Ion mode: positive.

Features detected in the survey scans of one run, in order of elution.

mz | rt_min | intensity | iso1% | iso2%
425.366 | 16.17 | 9.2e1 | - | -
556.566 | 16.17 | 7.1e1 | - | -
696.606 | 16.17 | 6.7e1 | - | -
427.379 | 16.17 | 6.7e1 | - | -
597.606 | 16.17 | 5.7e1 | - | -
471.361 | 16.17 | 5.4e1 | - | -
724.645 | 16.17 | 4.8e1 | - | -
751.513 | 16.17 | 4.3e1 | - | -
215.126 | 16.17 | 4.2e1 | - | -
619.579 | 16.18 | 1.2e2 | - | -
477.402 | 16.18 | 1.1e2 | - | -
447.355 | 16.18 | 1.0e2 | - | -
319.297 | 16.18 | 9.0e1 | - | -
649.618 | 16.18 | 9.0e1 | - | -
380.321 | 16.18 | 8.8e1 | - | -
501.394 | 16.18 | 6.8e1 | - | -
707.485 | 16.18 | 6.4e1 | - | -
389.281 | 16.18 | 4.4e1 | - | -
284.910 | 16.18 | 4.4e1 | - | -
195.124 | 16.18 | 3.9e1 | - | -
644.590 | 16.19 | 1.4e2 | - | -
652.626 | 16.19 | 1.4e2 | - | -
498.491 | 16.19 | 1.4e2 | - | -
660.618 | 16.19 | 1.4e2 | - | -
498.392 | 16.19 | 1.3e2 | - | -
559.477 | 16.19 | 1.2e2 | - | -
545.457 | 16.19 | 1.1e2 | - | -
436.379 | 16.19 | 9.3e1 | - | -
502.416 | 16.19 | 9.2e1 | - | -
647.616 | 16.19 | 8.0e1 | - | -
515.417 | 16.19 | 7.7e1 | - | -
338.335 | 16.19 | 7.5e1 | - | -
474.393 | 16.19 | 7.2e1 | - | -
527.529 | 16.19 | 6.3e1 | - | -
363.280 | 16.19 | 5.6e1 | - | -
658.496 | 16.19 | 1.3e2 | - | -
533.461 | 16.19 | 1.2e2 | - | -
599.510 | 16.19 | 1.0e2 | - | -
357.260 | 16.19 | 1.0e2 | - | -
477.409 | 16.19 | 9.5e1 | - | -
391.285 | 16.19 | 9.2e1 | - | -
143.962 | 16.19 | 6.7e1 | - | -
500.403 | 16.19 | 6.3e1 | - | -
354.288 | 16.19 | 5.9e1 | - | -
639.531 | 16.19 | 5.9e1 | - | -
409.355 | 16.19 | 5.2e1 | - | -
666.557 | 16.19 | 5.0e1 | - | -
653.661 | 16.19 | 4.6e1 | - | -
547.489 | 16.20 | 1.3e2 | - | -
555.543 | 16.20 | 1.2e2 | - | -
597.487 | 16.20 | 8.0e1 | - | -
474.382 | 16.20 | 7.2e1 | - | -
700.524 | 16.20 | 6.4e1 | - | -
514.521 | 16.20 | 5.0e1 | - | -
610.168 | 16.20 | 4.3e1 | - | -
553.540 | 16.21 | 1.5e2 | - | -
581.564 | 16.21 | 1.4e2 | - | -
531.426 | 16.21 | 1.4e2 | - | -
476.406 | 16.21 | 1.0e2 | - | -
502.422 | 16.21 | 9.3e1 | - | -
461.376 | 16.21 | 8.3e1 | - | -
273.165 | 16.21 | 7.0e1 | - | -
103.958 | 16.21 | 6.0e1 | - | -
640.560 | 16.22 | 1.2e2 | - | -
481.434 | 16.22 | 1.1e2 | - | -
483.456 | 16.22 | 9.5e1 | - | -
629.559 | 16.22 | 9.2e1 | - | -
513.393 | 16.22 | 8.9e1 | - | -
573.508 | 16.22 | 8.7e1 | - | -
635.610 | 16.22 | 8.3e1 | - | -
514.412 | 16.22 | 6.7e1 | - | -
429.307 | 16.22 | 6.3e1 | - | -
716.686 | 16.22 | 5.8e1 | - | -
653.539 | 16.22 | 5.3e1 | - | -
740.635 | 16.22 | 5.2e1 | - | -
353.283 | 16.22 | 4.8e1 | - | -
485.487 | 16.22 | 3.8e1 | - | -
498.386 | 16.23 | 1.2e2 | - | -
449.374 | 16.23 | 1.0e2 | - | -
490.423 | 16.23 | 1.0e2 | - | -
647.605 | 16.23 | 9.7e1 | - | -
631.574 | 16.23 | 9.2e1 | - | -
583.584 | 16.23 | 9.1e1 | - | -
690.675 | 16.23 | 7.9e1 | - | -
716.545 | 16.23 | 7.3e1 | - | -
460.365 | 16.23 | 7.3e1 | - | -
355.290 | 16.23 | 6.0e1 | - | -
143.959 | 16.23 | 5.8e1 | - | -
694.703 | 16.23 | 4.5e1 | - | -
403.299 | 16.23 | 4.1e1 | - | -
642.559 | 16.24 | 1.4e2 | - | -
467.420 | 16.24 | 1.1e2 | - | -
545.464 | 16.24 | 1.1e2 | - | -
645.599 | 16.24 | 7.6e1 | - | -
659.508 | 16.24 | 7.5e1 | - | -
669.570 | 16.24 | 6.7e1 | - | -
426.397 | 16.24 | 6.6e1 | - | -
415.293 | 16.24 | 6.2e1 | - | -
412.378 | 16.24 | 4.9e1 | - | -
353.287 | 16.24 | 4.8e1 | - | -
392.302 | 16.24 | 4.6e1 | - | -
547.479 | 16.24 | 1.4e2 | - | -
396.334 | 16.24 | 1.3e2 | - | -
491.410 | 16.24 | 1.1e2 | - | -
656.579 | 16.24 | 1.1e2 | - | -
702.517 | 16.24 | 1.1e2 | - | -
366.312 | 16.24 | 1.1e2 | - | -
557.454 | 16.24 | 1.0e2 | - | -
688.650 | 16.24 | 9.4e1 | - | -
425.363 | 16.24 | 8.8e1 | - | -
473.355 | 16.24 | 8.5e1 | - | -
501.404 | 16.24 | 8.3e1 | - | -
377.290 | 16.24 | 7.9e1 | - | -
429.319 | 16.24 | 7.0e1 | - | -
596.493 | 16.24 | 7.0e1 | - | -
486.391 | 16.24 | 6.7e1 | - | -
703.534 | 16.24 | 6.5e1 | - | -
652.560 | 16.24 | 5.1e1 | - | -
573.421 | 16.25 | 1.3e2 | - | -
479.425 | 16.25 | 1.2e2 | - | -
497.471 | 16.25 | 1.0e2 | - | -
617.573 | 16.25 | 1.0e2 | - | -
670.588 | 16.25 | 9.8e1 | - | -
503.412 | 16.25 | 9.7e1 | - | -
637.625 | 16.25 | 9.3e1 | - | -
475.389 | 16.25 | 9.2e1 | - | -
443.333 | 16.25 | 9.0e1 | - | -
672.629 | 16.25 | 8.3e1 | - | -
439.385 | 16.25 | 8.2e1 | - | -
426.393 | 16.25 | 7.0e1 | - | -
651.649 | 16.25 | 6.6e1 | - | -
457.349 | 16.25 | 6.2e1 | - | -
672.508 | 16.25 | 6.2e1 | - | -
528.538 | 16.25 | 5.6e1 | - | -
407.330 | 16.25 | 4.9e1 | - | -
355.295 | 16.25 | 4.7e1 | - | -
790.572 | 16.25 | 4.4e1 | - | -
703.675 | 16.25 | 4.1e1 | - | -
381.321 | 16.25 | 3.7e1 | - | -
697.430 | 16.26 | 1.2e2 | - | -
559.481 | 16.26 | 1.0e2 | - | -
665.660 | 16.26 | 5.4e1 | - | -
595.580 | 16.27 | 1.4e2 | - | -
438.382 | 16.27 | 1.4e2 | - | -
485.375 | 16.27 | 1.2e2 | - | -
519.455 | 16.27 | 1.1e2 | - | -
436.374 | 16.27 | 9.7e1 | - | -
616.447 | 16.27 | 8.2e1 | - | -
700.651 | 16.27 | 6.9e1 | - | -
434.366 | 16.27 | 6.2e1 | - | -
554.426 | 16.27 | 5.6e1 | - | -
625.637 | 16.27 | 5.4e1 | - | -
409.350 | 16.27 | 5.0e1 | - | -
486.489 | 16.27 | 3.7e1 | - | -
453.402 | 16.28 | 8.9e1 | - | -
645.243 | 16.29 | 9.4e1 | - | -
663.204 | 16.30 | 1.3e2 | - | -
690.270 | 16.30 | 9.3e1 | - | -
703.263 | 16.30 | 6.6e1 | - | -
420.355 | 16.30 | 4.3e1 | - | -
335.275 | 16.30 | 1.2e2 | - | -
646.268 | 16.30 | 1.0e2 | - | -
1252.513 | 16.30 | 9.3e1 | - | -
637.255 | 16.30 | 9.1e1 | - | -
964.684 | 16.30 | 7.3e1 | 71 | -
1269.480 | 16.30 | 7.2e1 | - | -
710.283 | 16.30 | 6.5e1 | - | -
713.274 | 16.30 | 5.1e1 | - | -
1238.510 | 16.30 | 4.6e1 | - | -
677.235 | 16.30 | 4.3e1 | - | -
1243.511 | 16.30 | 4.3e1 | - | -
701.266 | 16.31 | 1.3e2 | - | -
1277.515 | 16.31 | 1.3e2 | 81 | -
1280.532 | 16.31 | 1.1e2 | 59 | -
1295.519 | 16.31 | 8.8e1 | 61 | -
654.253 | 16.31 | 7.8e1 | - | -
683.265 | 16.31 | 6.1e1 | - | -
1271.465 | 16.31 | 5.9e1 | - | -
1308.521 | 16.31 | 5.8e1 | 84 | 68
1311.530 | 16.31 | 5.7e1 | - | -
669.243 | 16.31 | 5.5e1 | - | -
698.302 | 16.31 | 5.4e1 | - | -
649.316 | 16.31 | 4.8e1 | - | -
1067.638 | 16.31 | 4.7e1 | - | -
1141.729 | 16.31 | 4.6e1 | - | -
920.658 | 16.32 | 1.4e2 | 63 | -
705.259 | 16.32 | 1.4e2 | 49 | -
1227.514 | 16.32 | 1.2e2 | 108 | -
589.536 | 16.32 | 9.6e1 | - | -
685.266 | 16.32 | 9.0e1 | - | -
658.270 | 16.32 | 8.5e1 | - | -
1293.514 | 16.32 | 8.0e1 | - | -
717.252 | 16.32 | 6.5e1 | - | -
500.499 | 16.32 | 5.1e1 | - | -
1097.675 | 16.32 | 4.2e1 | - | -
678.273 | 16.33 | 1.3e2 | 54 | -
1251.490 | 16.33 | 1.1e2 | - | -
877.651 | 16.33 | 1.0e2 | - | -
611.040 | 16.33 | 8.4e1 | - | -
605.261 | 16.33 | 8.2e1 | - | -
